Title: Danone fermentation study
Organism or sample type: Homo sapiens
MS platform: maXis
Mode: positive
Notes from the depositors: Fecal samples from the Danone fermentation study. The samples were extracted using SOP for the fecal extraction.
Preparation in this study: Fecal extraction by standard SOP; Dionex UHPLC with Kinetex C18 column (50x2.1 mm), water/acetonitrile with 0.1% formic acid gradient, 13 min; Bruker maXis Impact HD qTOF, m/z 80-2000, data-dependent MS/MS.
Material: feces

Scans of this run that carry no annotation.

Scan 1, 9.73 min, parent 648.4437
<pre>
mass:81.0323 y:0.9
mass:117.0892 y:0.8
mass:186.1257 y:1.4
mass:215.1428 y:0.9
mass:267.1824 y:0.9
mass:337.1047 y:3.2
mass:447.2961 y:1.0
mass:505.3319 y:0.9
mass:646.4338 y:0.9
mass:648.4439 y:100.0
</pre>

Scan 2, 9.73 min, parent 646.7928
<pre>
mass:117.0912 y:84.0
mass:186.1249 y:56.7
mass:247.8248 y:55.7
mass:267.1782 y:89.2
mass:337.1077 y:100.0
mass:389.2524 y:50.5
mass:409.2641 y:69.1
mass:447.2907 y:62.4
mass:505.3343 y:53.1
mass:621.4223 y:86.1
</pre>

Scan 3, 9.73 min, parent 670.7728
<pre>
mass:158.9643 y:6.6
mass:226.9537 y:13.3
mass:430.9229 y:3.8
mass:647.7659 y:3.6
mass:648.1114 y:100.0
mass:648.4446 y:93.2
mass:648.7831 y:52.1
mass:648.9753 y:4.0
mass:649.1205 y:20.9
mass:649.4499 y:6.7
</pre>

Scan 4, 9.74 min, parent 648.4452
<pre>
mass:186.1236 y:1.0
mass:215.1463 y:0.7
mass:247.8307 y:1.3
mass:267.1806 y:0.9
mass:325.2212 y:0.8
mass:337.1065 y:2.6
mass:447.2970 y:0.8
mass:646.4261 y:0.7
mass:646.7907 y:1.2
mass:648.4453 y:100.0
</pre>

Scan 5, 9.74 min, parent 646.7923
<pre>
mass:81.0320 y:27.8
mass:226.9499 y:28.1
mass:247.8288 y:41.1
mass:325.2242 y:30.8
mass:337.1056 y:100.0
mass:389.2551 y:27.8
mass:447.2939 y:60.5
mass:505.3369 y:52.1
mass:561.3634 y:27.8
mass:621.4191 y:44.6
</pre>

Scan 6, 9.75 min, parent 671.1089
<pre>
mass:158.9591 y:4.2
mass:226.9530 y:8.7
mass:648.1088 y:100.0
mass:648.4471 y:94.6
mass:648.7801 y:74.4
mass:649.1097 y:25.0
mass:649.4427 y:8.1
mass:649.7911 y:4.4
mass:667.8019 y:7.2
mass:669.4354 y:24.6
</pre>

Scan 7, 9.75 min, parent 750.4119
<pre>
mass:226.9455 y:6.7
mass:653.3306 y:6.1
mass:693.3525 y:18.6
mass:694.3572 y:8.0
mass:695.3464 y:9.5
mass:709.3839 y:100.0
mass:710.3868 y:45.7
mass:711.3848 y:58.6
mass:712.3854 y:16.9
mass:748.5048 y:5.9
</pre>

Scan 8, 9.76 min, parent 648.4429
<pre>
mass:247.8291 y:1.3
mass:267.1778 y:0.6
mass:331.2106 y:0.8
mass:337.1055 y:2.2
mass:338.1071 y:0.7
mass:447.2943 y:0.9
mass:563.3750 y:0.6
mass:621.4206 y:0.6
mass:646.7860 y:1.2
mass:648.4437 y:100.0
</pre>

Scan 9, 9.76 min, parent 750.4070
<pre>
mass:226.9503 y:5.9
mass:693.3456 y:15.1
mass:694.3514 y:8.6
mass:695.3542 y:4.2
mass:696.3424 y:7.8
mass:709.3810 y:100.0
mass:710.3836 y:59.0
mass:711.3752 y:51.9
mass:712.3787 y:17.8
mass:747.4738 y:4.2
</pre>

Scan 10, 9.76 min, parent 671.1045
<pre>
mass:226.9521 y:13.7
mass:647.4342 y:6.1
mass:648.1084 y:88.6
mass:648.4438 y:100.0
mass:648.7759 y:49.0
mass:649.1107 y:29.8
mass:649.4371 y:12.1
mass:667.7811 y:3.4
mass:668.1254 y:4.9
mass:669.4308 y:20.4
</pre>

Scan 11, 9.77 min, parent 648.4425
<pre>
mass:247.8297 y:0.6
mass:305.8708 y:0.8
mass:337.1065 y:1.7
mass:389.2481 y:0.6
mass:447.2907 y:0.6
mass:505.3404 y:1.0
mass:621.4172 y:1.0
mass:646.4619 y:0.6
mass:646.7906 y:0.8
mass:648.4443 y:100.0
</pre>

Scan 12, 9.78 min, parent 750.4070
<pre>
mass:226.9526 y:9.0
mass:653.3214 y:4.4
mass:693.3524 y:14.2
mass:694.3513 y:5.8
mass:695.3464 y:7.7
mass:709.3804 y:100.0
mass:710.3815 y:40.7
mass:711.3822 y:47.6
mass:712.3862 y:8.5
mass:747.4908 y:4.7
</pre>

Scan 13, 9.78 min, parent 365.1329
<pre>
mass:90.9771 y:12.3
mass:91.9773 y:1.4
mass:158.9642 y:10.9
mass:226.9499 y:17.1
mass:243.0983 y:1.6
mass:320.8610 y:1.8
mass:362.0967 y:1.3
mass:363.2119 y:1.3
mass:363.2566 y:4.5
mass:365.1368 y:100.0
</pre>

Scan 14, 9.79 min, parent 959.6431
<pre>
mass:226.9510 y:8.5
mass:331.2185 y:5.9
mass:505.3330 y:5.9
mass:737.4964 y:6.6
mass:936.6472 y:7.4
mass:937.1335 y:6.5
mass:937.6346 y:5.9
mass:957.1628 y:6.9
mass:957.6716 y:11.7
mass:959.6434 y:100.0
</pre>

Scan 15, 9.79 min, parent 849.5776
<pre>
mass:158.9630 y:6.4
mass:226.9505 y:15.5
mass:243.9420 y:6.0
mass:805.5424 y:5.8
mass:815.5573 y:6.9
mass:826.5736 y:14.3
mass:847.0906 y:10.0
mass:847.2485 y:6.3
mass:847.5989 y:10.5
mass:849.5801 y:100.0
</pre>

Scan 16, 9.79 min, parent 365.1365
<pre>
mass:90.9764 y:16.0
mass:158.9641 y:13.8
mass:226.9503 y:15.2
mass:228.9517 y:1.4
mass:294.9378 y:1.4
mass:341.0908 y:0.9
mass:362.2328 y:1.8
mass:363.2140 y:1.6
mass:363.2551 y:0.9
mass:365.1358 y:100.0
</pre>

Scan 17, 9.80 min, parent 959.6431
<pre>
mass:226.9517 y:8.5
mass:505.3314 y:3.1
mass:563.3704 y:3.7
mass:621.4210 y:2.5
mass:936.6361 y:5.8
mass:937.1422 y:6.7
mass:937.6382 y:3.4
mass:957.1685 y:8.6
mass:957.6645 y:8.6
mass:959.6414 y:100.0
</pre>

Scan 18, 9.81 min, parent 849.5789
<pre>
mass:226.9512 y:9.2
mass:806.5330 y:6.0
mass:814.5189 y:5.0
mass:826.5740 y:14.0
mass:827.0927 y:6.5
mass:827.5789 y:4.6
mass:845.0552 y:6.5
mass:845.5831 y:9.0
mass:846.9334 y:4.8
mass:849.5767 y:100.0
</pre>

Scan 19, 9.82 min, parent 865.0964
<pre>
mass:226.9510 y:43.4
mass:841.5787 y:47.7
mass:841.9196 y:50.7
mass:842.2498 y:26.2
mass:860.9171 y:29.4
mass:861.2631 y:24.1
mass:861.6014 y:18.0
mass:861.9220 y:17.1
mass:863.5669 y:15.6
mass:865.1002 y:100.0
</pre>

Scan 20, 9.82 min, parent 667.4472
<pre>
mass:90.9776 y:17.8
mass:158.9613 y:15.5
mass:226.9511 y:52.6
mass:362.9258 y:46.6
mass:430.9151 y:17.8
mass:648.1094 y:100.0
mass:648.4438 y:76.3
mass:648.7775 y:31.3
mass:649.1072 y:14.4
mass:667.4571 y:53.7
</pre>

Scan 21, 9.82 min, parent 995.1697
<pre>
mass:226.9491 y:26.3
mass:337.1033 y:11.6
mass:959.6448 y:39.0
mass:960.1350 y:42.7
mass:960.5670 y:16.0
mass:960.6624 y:84.2
mass:961.1602 y:100.0
mass:961.6701 y:74.2
mass:962.1752 y:26.6
mass:962.6613 y:12.2
</pre>

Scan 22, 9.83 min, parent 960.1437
<pre>
mass:226.9554 y:2.8
mass:853.5811 y:2.2
mass:936.6445 y:8.2
mass:937.1439 y:7.5
mass:937.6388 y:6.2
mass:938.1579 y:2.4
mass:957.1603 y:6.8
mass:957.6654 y:7.1
mass:958.1768 y:9.8
mass:960.1432 y:100.0
</pre>

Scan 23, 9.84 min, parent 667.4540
<pre>
mass:158.9644 y:17.8
mass:226.9525 y:54.2
mass:362.9266 y:23.1
mass:430.9133 y:19.6
mass:647.4183 y:17.3
mass:648.1082 y:98.4
mass:648.4415 y:100.0
mass:648.7753 y:58.3
mass:649.1253 y:17.0
mass:667.4567 y:75.6
</pre>

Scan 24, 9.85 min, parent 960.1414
<pre>
mass:226.9551 y:2.5
mass:679.4592 y:2.8
mass:936.6393 y:9.8
mass:937.1340 y:6.8
mass:937.6386 y:5.5
mass:938.1448 y:2.4
mass:957.1721 y:3.9
mass:957.6658 y:4.3
mass:958.1831 y:8.7
mass:960.1436 y:100.0
</pre>

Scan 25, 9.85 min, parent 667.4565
<pre>
mass:158.9615 y:12.7
mass:226.9502 y:37.4
mass:362.9279 y:18.7
mass:430.9153 y:10.8
mass:647.7667 y:10.1
mass:648.1085 y:46.2
mass:648.4417 y:56.0
mass:648.7796 y:29.0
mass:649.1112 y:11.9
mass:667.4552 y:100.0
</pre>

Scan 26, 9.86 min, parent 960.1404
<pre>
mass:87.0444 y:1.8
mass:158.9635 y:2.0
mass:226.9505 y:5.5
mass:936.6353 y:6.1
mass:937.1337 y:6.1
mass:937.6316 y:3.0
mass:957.1542 y:3.9
mass:957.6654 y:6.7
mass:958.1843 y:5.2
mass:960.1418 y:100.0
</pre>

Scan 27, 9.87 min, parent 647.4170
<pre>
mass:87.0443 y:5.1
mass:117.0902 y:5.8
mass:226.9514 y:9.7
mass:244.1698 y:6.0
mass:247.8299 y:6.6
mass:337.1039 y:25.3
mass:371.2442 y:6.4
mass:447.2891 y:5.7
mass:621.4170 y:7.6
mass:647.4261 y:100.0
</pre>

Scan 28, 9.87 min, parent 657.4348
<pre>
mass:90.9785 y:9.0
mass:158.9622 y:19.9
mass:226.9524 y:16.4
mass:409.7585 y:10.7
mass:637.1754 y:14.4
mass:653.7812 y:16.9
mass:654.4116 y:8.3
mass:655.7706 y:8.3
mass:655.9326 y:15.2
mass:657.4395 y:100.0
</pre>

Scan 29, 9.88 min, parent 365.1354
<pre>
mass:90.9772 y:17.1
mass:158.9627 y:11.1
mass:226.9512 y:12.1
mass:227.9536 y:0.9
mass:252.8714 y:1.0
mass:281.7534 y:0.9
mass:308.3587 y:1.0
mass:358.9373 y:0.9
mass:363.2421 y:3.1
mass:365.1357 y:100.0
</pre>

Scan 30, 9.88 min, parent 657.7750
<pre>
mass:216.9239 y:8.9
mass:226.9523 y:12.9
mass:267.1752 y:6.5
mass:273.1848 y:8.8
mass:354.8932 y:6.8
mass:379.2505 y:7.0
mass:437.2778 y:6.8
mass:626.8699 y:6.4
mass:654.4069 y:6.4
mass:657.7721 y:100.0
</pre>

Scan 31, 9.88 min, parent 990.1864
<pre>
mass:226.9504 y:17.2
mass:337.1031 y:4.8
mass:430.9126 y:5.0
mass:959.6461 y:9.5
mass:960.1420 y:20.8
mass:960.6513 y:22.0
mass:961.1597 y:18.9
mass:961.6553 y:6.0
mass:988.6748 y:36.7
mass:990.1870 y:100.0
</pre>

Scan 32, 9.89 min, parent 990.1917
<pre>
mass:158.9618 y:3.5
mass:226.9498 y:10.3
mass:619.3905 y:3.6
mass:959.6349 y:13.2
mass:960.1540 y:10.7
mass:960.6575 y:10.1
mass:961.1608 y:13.9
mass:987.2176 y:6.2
mass:988.6804 y:36.8
mass:990.1876 y:100.0
</pre>

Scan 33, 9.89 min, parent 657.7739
<pre>
mass:87.0480 y:7.1
mass:90.9741 y:6.8
mass:158.9642 y:9.9
mass:226.9470 y:18.9
mass:351.2220 y:7.1
mass:447.2944 y:10.5
mass:642.4257 y:7.3
mass:654.4308 y:6.7
mass:655.4419 y:12.3
mass:657.7758 y:100.0
</pre>

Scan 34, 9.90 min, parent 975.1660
<pre>
mass:158.9623 y:13.1
mass:226.9509 y:75.8
mass:362.9306 y:22.9
mass:430.9113 y:24.3
mass:566.8960 y:9.1
mass:702.8531 y:8.4
mass:951.6754 y:8.8
mass:952.6604 y:8.6
mass:973.6529 y:13.9
mass:975.1693 y:100.0
</pre>

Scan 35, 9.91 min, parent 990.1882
<pre>
mass:226.9511 y:8.4
mass:337.1014 y:3.2
mass:959.6525 y:6.2
mass:960.1290 y:8.1
mass:960.6581 y:6.2
mass:961.1590 y:3.8
mass:961.6699 y:3.3
mass:987.7201 y:5.9
mass:988.6769 y:28.9
mass:990.1893 y:100.0
</pre>

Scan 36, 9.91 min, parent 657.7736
<pre>
mass:158.9618 y:4.8
mass:216.9221 y:5.3
mass:226.9529 y:12.5
mass:247.8261 y:7.0
mass:252.8740 y:5.5
mass:332.2191 y:4.8
mass:341.7200 y:4.9
mass:467.3104 y:5.6
mass:642.1085 y:5.2
mass:657.7745 y:100.0
</pre>

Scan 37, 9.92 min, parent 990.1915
<pre>
mass:226.9508 y:7.4
mass:959.6371 y:5.6
mass:960.1656 y:3.0
mass:960.6514 y:3.8
mass:961.1599 y:3.0
mass:987.2108 y:4.9
mass:987.7141 y:2.4
mass:988.2195 y:6.6
mass:988.6784 y:21.8
mass:990.1914 y:100.0
</pre>

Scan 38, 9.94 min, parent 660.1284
<pre>
mass:117.0902 y:8.6
mass:186.1251 y:10.1
mass:226.9476 y:12.4
mass:244.1673 y:7.2
mass:409.2743 y:7.7
mass:438.7976 y:7.7
mass:657.4432 y:96.9
mass:657.7743 y:100.0
mass:658.1080 y:59.7
mass:658.4421 y:32.8
</pre>

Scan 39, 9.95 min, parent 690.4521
<pre>
mass:226.9515 y:11.7
mass:666.7816 y:14.6
mass:667.1151 y:13.9
mass:667.4584 y:100.0
mass:667.7908 y:85.6
mass:668.1283 y:46.7
mass:668.4583 y:36.2
mass:669.1246 y:9.8
mass:686.7945 y:7.8
mass:687.4527 y:8.5
</pre>

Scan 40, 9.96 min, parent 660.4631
<pre>
mass:175.1354 y:9.0
mass:226.9500 y:15.3
mass:247.8289 y:11.7
mass:267.1811 y:9.1
mass:389.2532 y:12.0
mass:496.3327 y:9.7
mass:657.4447 y:100.0
mass:657.7764 y:79.5
mass:658.1100 y:35.1
mass:658.4468 y:34.7
</pre>

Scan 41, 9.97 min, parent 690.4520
<pre>
mass:216.9225 y:6.1
mass:226.9528 y:8.4
mass:666.7761 y:8.8
mass:667.1159 y:14.2
mass:667.4591 y:100.0
mass:667.7939 y:98.9
mass:668.1259 y:68.3
mass:668.4593 y:34.1
mass:668.7922 y:7.3
mass:686.7974 y:9.4
</pre>

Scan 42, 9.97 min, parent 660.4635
<pre>
mass:81.0316 y:12.1
mass:226.9508 y:13.5
mass:247.8366 y:15.2
mass:267.1814 y:17.9
mass:409.2707 y:23.1
mass:496.3315 y:11.7
mass:657.4381 y:96.9
mass:657.7740 y:100.0
mass:658.1035 y:49.1
mass:658.4476 y:16.4
</pre>

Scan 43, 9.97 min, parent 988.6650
<pre>
mass:226.9538 y:13.2
mass:337.1078 y:4.4
mass:430.9150 y:4.5
mass:795.5400 y:4.7
mass:965.6724 y:5.3
mass:966.1579 y:9.7
mass:966.6679 y:7.1
mass:986.1697 y:7.8
mass:986.6876 y:7.6
mass:988.6660 y:100.0
</pre>

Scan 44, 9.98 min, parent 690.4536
<pre>
mass:90.9755 y:4.2
mass:666.7914 y:8.4
mass:667.1133 y:13.9
mass:667.4550 y:100.0
mass:667.7899 y:98.0
mass:668.1223 y:79.1
mass:668.4627 y:30.7
mass:668.7938 y:9.7
mass:686.7963 y:6.4
mass:687.4438 y:6.5
</pre>

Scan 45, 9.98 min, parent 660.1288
<pre>
mass:226.9509 y:25.8
mass:247.8290 y:19.1
mass:267.1743 y:23.4
mass:389.2524 y:24.6
mass:438.2926 y:24.8
mass:467.3046 y:21.7
mass:657.4402 y:100.0
mass:657.7726 y:86.7
mass:658.1147 y:65.5
mass:658.4438 y:35.3
</pre>

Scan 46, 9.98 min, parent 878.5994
<pre>
mass:226.9476 y:17.6
mass:265.9582 y:10.1
mass:827.0602 y:6.6
mass:844.0409 y:7.1
mass:855.5831 y:18.8
mass:856.0945 y:19.0
mass:860.2527 y:8.1
mass:860.5963 y:8.1
mass:876.6155 y:7.7
mass:878.5994 y:100.0
</pre>

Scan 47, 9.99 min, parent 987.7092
<pre>
mass:87.0439 y:33.8
mass:226.9526 y:67.7
mass:362.9275 y:24.0
mass:737.4985 y:24.6
mass:795.5457 y:31.4
mass:965.6693 y:65.5
mass:966.1589 y:100.0
mass:969.6660 y:25.5
mass:986.1923 y:38.8
mass:987.7134 y:39.7
</pre>

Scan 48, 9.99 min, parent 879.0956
<pre>
mass:90.9772 y:7.6
mass:200.9496 y:9.3
mass:226.9494 y:18.9
mass:336.9265 y:5.6
mass:855.5963 y:7.6
mass:875.6085 y:9.3
mass:876.1201 y:12.9
mass:876.5865 y:8.3
mass:876.6409 y:6.7
mass:879.1044 y:100.0
</pre>

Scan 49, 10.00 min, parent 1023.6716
<pre>
mass:226.9510 y:19.0
mass:365.1251 y:10.7
mass:988.6613 y:34.7
mass:989.1636 y:55.3
mass:989.6841 y:88.8
mass:990.1796 y:100.0
mass:990.6942 y:62.4
mass:991.1949 y:19.8
mass:991.7089 y:9.8
mass:1023.6814 y:14.6
</pre>

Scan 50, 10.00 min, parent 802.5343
<pre>
mass:158.9644 y:23.2
mass:226.9519 y:100.0
mass:362.9253 y:30.9
mass:430.9110 y:35.8
mass:498.9023 y:23.6
mass:783.5463 y:20.2
mass:783.8745 y:52.1
mass:784.2070 y:19.5
mass:799.2170 y:18.6
mass:802.5408 y:74.6
</pre>

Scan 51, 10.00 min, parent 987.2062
<pre>
mass:226.9519 y:100.0
mass:430.9073 y:28.6
mass:621.4188 y:34.1
mass:679.4540 y:36.0
mass:911.6314 y:26.0
mass:965.6477 y:64.6
mass:966.1624 y:37.3
mass:966.6448 y:42.8
mass:967.1503 y:26.6
mass:987.2045 y:89.3
</pre>

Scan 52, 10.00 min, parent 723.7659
<pre>
mass:226.9511 y:32.1
mass:667.4559 y:81.8
mass:667.7903 y:100.0
mass:668.1215 y:72.4
mass:668.4599 y:44.7
mass:668.7913 y:26.8
mass:685.4393 y:86.2
mass:720.4556 y:24.4
mass:720.8141 y:24.1
mass:721.4702 y:27.3
</pre>

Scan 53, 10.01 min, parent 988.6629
<pre>
mass:226.9511 y:6.1
mass:362.9287 y:3.3
mass:795.5344 y:2.6
mass:796.5622 y:2.1
mass:965.6660 y:7.4
mass:966.1642 y:6.5
mass:966.6617 y:2.5
mass:986.1804 y:6.6
mass:986.6808 y:7.3
mass:988.6623 y:100.0
</pre>

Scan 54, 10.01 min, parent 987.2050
<pre>
mass:87.0457 y:37.0
mass:226.9505 y:100.0
mass:362.9287 y:42.0
mass:679.4649 y:29.7
mass:853.5815 y:32.0
mass:911.6243 y:29.3
mass:965.6835 y:26.3
mass:966.1501 y:59.3
mass:966.6578 y:52.7
mass:987.2094 y:89.3
</pre>

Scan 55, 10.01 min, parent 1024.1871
<pre>
mass:226.9504 y:34.4
mass:988.6636 y:33.9
mass:989.1648 y:49.0
mass:989.6868 y:100.0
mass:990.0523 y:9.0
mass:990.1073 y:8.3
mass:990.1918 y:85.4
mass:990.6981 y:38.7
mass:991.1863 y:24.2
mass:991.6898 y:11.5
</pre>

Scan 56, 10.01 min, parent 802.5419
<pre>
mass:158.9651 y:36.5
mass:226.9514 y:92.4
mass:362.9232 y:15.4
mass:430.9102 y:44.8
mass:498.8976 y:29.9
mass:783.5375 y:34.4
mass:783.8753 y:40.7
mass:784.2112 y:35.4
mass:800.8917 y:16.6
mass:802.5406 y:100.0
</pre>

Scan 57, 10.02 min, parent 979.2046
<pre>
mass:158.9653 y:32.5
mass:226.9493 y:100.0
mass:233.1759 y:32.5
mass:273.1884 y:18.4
mass:331.2305 y:22.4
mass:362.9240 y:35.6
mass:974.6653 y:29.4
mass:975.1608 y:35.6
mass:975.6750 y:31.4
mass:976.1534 y:26.1
</pre>

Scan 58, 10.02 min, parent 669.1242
<pre>
mass:226.9522 y:1.6
mass:666.7737 y:8.0
mass:667.1074 y:8.7
mass:667.4558 y:100.0
mass:669.1259 y:2.0
</pre>

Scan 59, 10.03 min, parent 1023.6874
<pre>
mass:226.9513 y:42.4
mass:365.1325 y:9.5
mass:988.6650 y:45.6
mass:989.1642 y:39.0
mass:989.6819 y:100.0
mass:990.0472 y:8.6
mass:990.1843 y:89.9
mass:990.6865 y:57.4
mass:991.1928 y:25.5
mass:1023.6947 y:9.2
</pre>

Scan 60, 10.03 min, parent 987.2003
<pre>
mass:226.9528 y:50.3
mass:362.9276 y:27.8
mass:621.4326 y:24.7
mass:679.4523 y:37.1
mass:911.6298 y:23.9
mass:965.6547 y:39.9
mass:966.1592 y:48.9
mass:966.6654 y:46.1
mass:967.6562 y:24.7
mass:987.2112 y:100.0
</pre>

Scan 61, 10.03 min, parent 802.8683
<pre>
mass:158.9653 y:16.5
mass:226.9511 y:80.2
mass:362.9234 y:23.2
mass:430.9184 y:21.1
mass:498.8991 y:31.9
mass:783.5376 y:11.8
mass:783.8793 y:31.0
mass:784.2083 y:31.5
mass:801.2124 y:11.7
mass:802.8716 y:100.0
</pre>

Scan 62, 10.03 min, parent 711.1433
<pre>
mass:90.9756 y:22.2
mass:158.9643 y:26.9
mass:365.1346 y:18.8
mass:366.1404 y:32.1
mass:667.4504 y:61.8
mass:667.7911 y:100.0
mass:668.1216 y:45.4
mass:668.7868 y:25.3
mass:686.1298 y:26.9
mass:711.1384 y:46.9
</pre>

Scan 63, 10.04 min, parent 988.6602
<pre>
mass:158.9648 y:2.2
mass:226.9513 y:5.3
mass:362.9240 y:2.6
mass:965.6533 y:6.3
mass:966.1631 y:5.3
mass:966.6620 y:6.3
mass:967.1429 y:2.3
mass:986.1981 y:4.3
mass:986.6934 y:6.9
mass:988.6631 y:100.0
</pre>

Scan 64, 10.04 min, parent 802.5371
<pre>
mass:158.9649 y:16.2
mass:226.9516 y:66.8
mass:430.9127 y:25.0
mass:498.9007 y:15.1
mass:783.5389 y:24.5
mass:783.8660 y:26.3
mass:784.2024 y:19.2
mass:800.5378 y:13.9
mass:800.8910 y:12.2
mass:802.5378 y:100.0
</pre>

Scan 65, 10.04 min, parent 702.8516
<pre>
mass:158.9615 y:44.0
mass:226.9492 y:100.0
mass:362.9242 y:32.5
mass:365.1398 y:16.3
mass:430.9142 y:64.4
mass:498.8923 y:10.7
mass:566.8777 y:14.4
mass:698.9490 y:13.7
mass:699.4578 y:17.8
mass:699.9669 y:19.2
</pre>

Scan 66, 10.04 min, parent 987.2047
<pre>
mass:87.0455 y:25.0
mass:186.1335 y:19.6
mass:226.9510 y:73.6
mass:429.2854 y:21.8
mass:430.9083 y:20.2
mass:447.2950 y:30.6
mass:965.6536 y:100.0
mass:966.1506 y:48.9
mass:966.6534 y:51.6
mass:987.2183 y:66.4
</pre>

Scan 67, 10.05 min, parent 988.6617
<pre>
mass:87.0442 y:2.8
mass:226.9510 y:9.5
mass:795.5516 y:4.0
mass:965.6578 y:4.1
mass:966.1599 y:7.8
mass:966.6635 y:2.7
mass:967.1562 y:4.0
mass:986.1898 y:6.6
mass:986.6899 y:8.1
mass:988.6625 y:100.0
</pre>

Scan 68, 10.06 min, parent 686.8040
<pre>
mass:226.9502 y:6.1
mass:352.8998 y:3.0
mass:666.7759 y:7.6
mass:667.1082 y:6.5
mass:667.4540 y:72.7
mass:667.7908 y:100.0
mass:668.1223 y:45.2
mass:668.4565 y:20.6
mass:668.7953 y:5.6
mass:686.7983 y:29.9
</pre>

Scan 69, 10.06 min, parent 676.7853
<pre>
mass:200.9555 y:17.4
mass:226.9497 y:40.3
mass:336.9221 y:19.0
mass:337.1047 y:48.2
mass:365.1366 y:100.0
mass:631.4089 y:17.4
mass:673.1130 y:22.6
mass:673.4521 y:20.1
mass:673.7876 y:13.8
mass:676.7832 y:74.9
</pre>

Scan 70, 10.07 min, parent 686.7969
<pre>
mass:216.9178 y:5.6
mass:226.9523 y:11.3
mass:666.7836 y:5.3
mass:667.1013 y:12.0
mass:667.4556 y:86.5
mass:667.7872 y:100.0
mass:668.1248 y:58.0
mass:668.4531 y:24.9
mass:668.7833 y:5.5
mass:686.8026 y:56.9
</pre>

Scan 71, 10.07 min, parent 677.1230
<pre>
mass:132.9858 y:9.9
mass:226.9498 y:27.9
mass:265.9649 y:9.9
mass:337.1040 y:45.0
mass:338.1105 y:15.8
mass:365.1341 y:93.9
mass:366.1433 y:28.7
mass:631.3890 y:11.1
mass:675.4506 y:27.5
mass:677.1199 y:100.0
</pre>

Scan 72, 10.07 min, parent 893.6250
<pre>
mass:158.9627 y:18.1
mass:184.8921 y:10.9
mass:216.9214 y:9.3
mass:226.9495 y:38.3
mass:321.8671 y:7.6
mass:420.8839 y:11.9
mass:840.8225 y:10.1
mass:841.9190 y:9.5
mass:842.2692 y:8.0
mass:893.6205 y:100.0
</pre>

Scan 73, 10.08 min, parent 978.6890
<pre>
mass:226.9515 y:100.0
mass:244.1643 y:20.8
mass:362.9211 y:29.6
mass:505.3359 y:20.4
mass:702.8668 y:18.9
mass:795.5543 y:13.6
mass:974.6602 y:18.3
mass:975.1771 y:16.8
mass:975.7191 y:22.6
mass:976.6727 y:28.3
</pre>

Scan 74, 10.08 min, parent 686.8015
<pre>
mass:226.9528 y:4.8
mass:666.7692 y:17.1
mass:667.1118 y:9.1
mass:667.4543 y:81.2
mass:667.7885 y:100.0
mass:668.1256 y:60.9
mass:668.4561 y:18.4
mass:668.7960 y:9.5
mass:683.4448 y:4.7
mass:686.8009 y:88.9
</pre>

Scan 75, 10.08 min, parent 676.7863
<pre>
mass:101.0956 y:11.2
mass:115.0737 y:10.7
mass:200.9477 y:11.4
mass:226.9489 y:22.5
mass:247.1625 y:10.9
mass:337.1064 y:74.1
mass:338.1119 y:11.2
mass:365.1315 y:100.0
mass:672.7833 y:21.4
mass:676.7919 y:83.3
</pre>

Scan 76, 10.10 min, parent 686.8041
<pre>
mass:226.9530 y:5.4
mass:666.7784 y:4.1
mass:667.1092 y:8.2
mass:667.4550 y:56.7
mass:667.7442 y:5.3
mass:667.7953 y:64.1
mass:668.1246 y:35.1
mass:668.4596 y:11.3
mass:668.7923 y:5.8
mass:686.8038 y:100.0
</pre>

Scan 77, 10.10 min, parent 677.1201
<pre>
mass:158.9624 y:13.7
mass:226.9487 y:39.2
mass:337.1026 y:41.0
mass:338.0961 y:15.0
mass:362.9285 y:15.7
mass:365.1356 y:89.0
mass:366.1344 y:25.8
mass:472.9011 y:16.1
mass:675.4399 y:28.0
mass:677.1268 y:100.0
</pre>

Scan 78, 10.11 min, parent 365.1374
<pre>
mass:90.9767 y:14.2
mass:91.9820 y:1.3
mass:158.9645 y:11.2
mass:159.9690 y:0.9
mass:223.1216 y:0.9
mass:226.9526 y:16.4
mass:289.0036 y:1.0
mass:359.3004 y:0.9
mass:363.2523 y:1.5
mass:365.1370 y:100.0
</pre>

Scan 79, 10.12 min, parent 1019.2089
<pre>
mass:158.9621 y:12.1
mass:226.9535 y:43.8
mass:362.9227 y:8.7
mass:988.6808 y:11.3
mass:989.1629 y:25.1
mass:989.6912 y:26.9
mass:990.1864 y:19.4
mass:990.7026 y:14.1
mass:1017.6953 y:70.2
mass:1019.2102 y:100.0
</pre>

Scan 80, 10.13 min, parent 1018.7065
<pre>
mass:226.9560 y:29.8
mass:430.9094 y:11.5
mass:439.8788 y:7.4
mass:988.6393 y:9.3
mass:989.1765 y:9.5
mass:989.6815 y:22.1
mass:990.1803 y:31.6
mass:1015.7105 y:8.1
mass:1016.2323 y:7.8
mass:1018.7075 y:100.0
</pre>

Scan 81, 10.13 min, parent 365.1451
<pre>
mass:90.9775 y:100.0
mass:124.0450 y:5.5
mass:158.9645 y:86.1
mass:162.9976 y:6.6
mass:226.9518 y:75.1
mass:228.9539 y:11.7
mass:262.0044 y:6.4
mass:298.9749 y:5.5
mass:363.2278 y:6.4
mass:363.2567 y:10.9
</pre>

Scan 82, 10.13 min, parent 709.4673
<pre>
mass:226.9537 y:35.0
mass:365.1348 y:49.9
mass:686.4658 y:24.7
mass:686.8023 y:99.0
mass:687.1369 y:100.0
mass:687.4675 y:58.2
mass:687.8154 y:24.5
mass:705.8027 y:24.5
mass:706.1381 y:30.8
mass:706.4872 y:25.2
</pre>

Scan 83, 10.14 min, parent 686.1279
<pre>
mass:90.9786 y:4.2
mass:226.9504 y:9.1
mass:244.1690 y:4.4
mass:667.4520 y:20.4
mass:667.7869 y:28.3
mass:668.1232 y:5.3
mass:668.4719 y:4.7
mass:683.4491 y:4.5
mass:684.4464 y:5.3
mass:686.1273 y:100.0
</pre>

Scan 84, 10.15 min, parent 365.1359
<pre>
mass:90.9772 y:18.8
mass:158.9637 y:14.4
mass:159.9678 y:1.5
mass:226.9521 y:17.8
mass:228.9556 y:1.6
mass:243.1006 y:1.3
mass:265.0182 y:1.2
mass:363.2029 y:1.4
mass:363.2438 y:3.6
mass:365.1372 y:100.0
</pre>

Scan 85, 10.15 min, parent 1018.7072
<pre>
mass:158.9647 y:8.3
mass:200.9574 y:5.4
mass:226.9536 y:17.3
mass:989.1697 y:6.4
mass:989.6699 y:8.2
mass:990.1898 y:6.6
mass:990.6968 y:8.8
mass:1016.2147 y:7.7
mass:1016.7448 y:5.9
mass:1018.7047 y:100.0
</pre>

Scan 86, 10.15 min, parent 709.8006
<pre>
mass:226.9494 y:31.2
mass:365.1355 y:36.1
mass:366.1368 y:24.0
mass:686.1300 y:33.4
mass:686.4600 y:26.1
mass:686.8035 y:100.0
mass:687.1365 y:76.2
mass:687.4729 y:43.2
mass:687.7984 y:17.9
mass:707.4790 y:17.1
</pre>

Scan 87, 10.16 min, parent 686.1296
<pre>
mass:117.0892 y:4.4
mass:175.1321 y:4.4
mass:226.9489 y:9.3
mass:362.9201 y:4.7
mass:445.2825 y:4.1
mass:667.4559 y:17.3
mass:667.7904 y:15.8
mass:668.1342 y:6.9
mass:684.4685 y:5.4
mass:686.1271 y:100.0
</pre>

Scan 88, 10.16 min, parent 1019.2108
<pre>
mass:226.9521 y:12.8
mass:243.9406 y:4.5
mass:447.2931 y:5.7
mass:880.8267 y:4.5
mass:989.6923 y:5.1
mass:990.1921 y:10.1
mass:994.6678 y:4.0
mass:1017.5977 y:4.7
mass:1017.6937 y:71.0
mass:1019.2086 y:100.0
</pre>

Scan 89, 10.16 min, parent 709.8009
<pre>
mass:226.9529 y:12.1
mass:365.1341 y:26.7
mass:686.1281 y:28.8
mass:686.4557 y:22.7
mass:686.8010 y:100.0
mass:687.1348 y:42.3
mass:687.4704 y:34.5
mass:687.8011 y:20.9
mass:706.1450 y:14.6
mass:706.4529 y:9.2
</pre>

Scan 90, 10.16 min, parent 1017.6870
<pre>
mass:216.9216 y:6.0
mass:226.9535 y:25.4
mass:270.9749 y:8.4
mass:362.9178 y:9.9
mass:989.0316 y:6.4
mass:994.6789 y:10.1
mass:995.1931 y:8.0
mass:995.6893 y:10.8
mass:996.1876 y:7.9
mass:1017.6883 y:100.0
</pre>

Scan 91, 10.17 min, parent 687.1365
<pre>
mass:81.0318 y:1.4
mass:226.9527 y:1.7
mass:305.8709 y:1.4
mass:438.2906 y:1.4
mass:667.4610 y:3.4
mass:667.7896 y:2.0
mass:668.1278 y:1.7
mass:684.7979 y:1.3
mass:685.4362 y:8.2
mass:687.1376 y:100.0
</pre>

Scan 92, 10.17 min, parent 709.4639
<pre>
mass:226.9522 y:12.6
mass:365.1334 y:38.5
mass:667.4492 y:9.5
mass:686.1251 y:17.8
mass:686.4876 y:14.5
mass:686.8028 y:100.0
mass:687.1396 y:78.0
mass:687.4733 y:34.3
mass:687.8020 y:25.9
mass:706.1408 y:11.0
</pre>

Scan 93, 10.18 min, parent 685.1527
<pre>
mass:158.9665 y:65.5
mass:325.2129 y:100.0
mass:380.2469 y:94.0
mass:438.2788 y:60.3
mass:438.7884 y:76.7
mass:505.3401 y:72.4
mass:662.4543 y:80.1
mass:667.4511 y:52.6
mass:681.4565 y:81.0
mass:683.4210 y:70.7
</pre>

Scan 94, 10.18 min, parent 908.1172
<pre>
mass:158.9636 y:30.5
mass:226.9499 y:98.9
mass:362.9215 y:38.0
mass:430.9131 y:19.0
mass:498.9035 y:28.0
mass:566.8823 y:29.9
mass:634.8772 y:24.9
mass:702.8599 y:27.5
mass:770.8531 y:19.9
mass:908.1216 y:100.0
</pre>

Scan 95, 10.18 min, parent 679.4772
<pre>
mass:226.9492 y:20.6
mass:337.1046 y:48.8
mass:365.1367 y:64.3
mass:366.1409 y:16.0
mass:675.9459 y:11.2
mass:676.7914 y:65.8
mass:677.1207 y:100.0
mass:677.4072 y:54.7
mass:677.4570 y:61.7
mass:677.7941 y:32.0
</pre>

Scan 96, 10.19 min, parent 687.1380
<pre>
mass:226.9498 y:1.6
mass:667.4473 y:1.3
mass:667.7878 y:1.8
mass:668.1306 y:1.4
mass:679.4612 y:0.8
mass:679.8149 y:0.9
mass:684.4534 y:1.6
mass:685.1425 y:1.9
mass:685.4388 y:7.9
mass:687.1397 y:100.0
</pre>

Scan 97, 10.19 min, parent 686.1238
<pre>
mass:267.1753 y:4.1
mass:447.3023 y:4.1
mass:496.3366 y:3.5
mass:621.4225 y:3.5
mass:667.4377 y:4.6
mass:668.1217 y:4.4
mass:670.7972 y:3.6
mass:683.4567 y:4.1
mass:684.4703 y:4.6
mass:686.1280 y:100.0
</pre>

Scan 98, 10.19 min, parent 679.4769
<pre>
mass:267.1760 y:10.1
mass:337.1042 y:39.0
mass:365.1378 y:56.6
mass:366.1385 y:15.5
mass:409.2623 y:9.2
mass:438.2893 y:8.8
mass:676.7902 y:100.0
mass:677.1221 y:91.5
mass:677.4560 y:67.2
mass:677.7891 y:35.4
</pre>

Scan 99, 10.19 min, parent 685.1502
<pre>
mass:117.0944 y:98.2
mass:226.9518 y:82.3
mass:313.1992 y:71.7
mass:389.2475 y:100.0
mass:409.2681 y:74.3
mass:467.3022 y:85.0
mass:563.3749 y:85.0
mass:667.4562 y:87.6
mass:679.4918 y:61.1
mass:685.1535 y:63.7
</pre>

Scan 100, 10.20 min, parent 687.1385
<pre>
mass:226.9501 y:1.0
mass:244.1707 y:1.0
mass:273.1872 y:1.1
mass:363.9186 y:0.9
mass:667.7865 y:0.8
mass:668.1223 y:0.9
mass:684.7933 y:0.8
mass:685.1527 y:1.5
mass:685.4380 y:7.9
mass:687.1385 y:100.0
</pre>
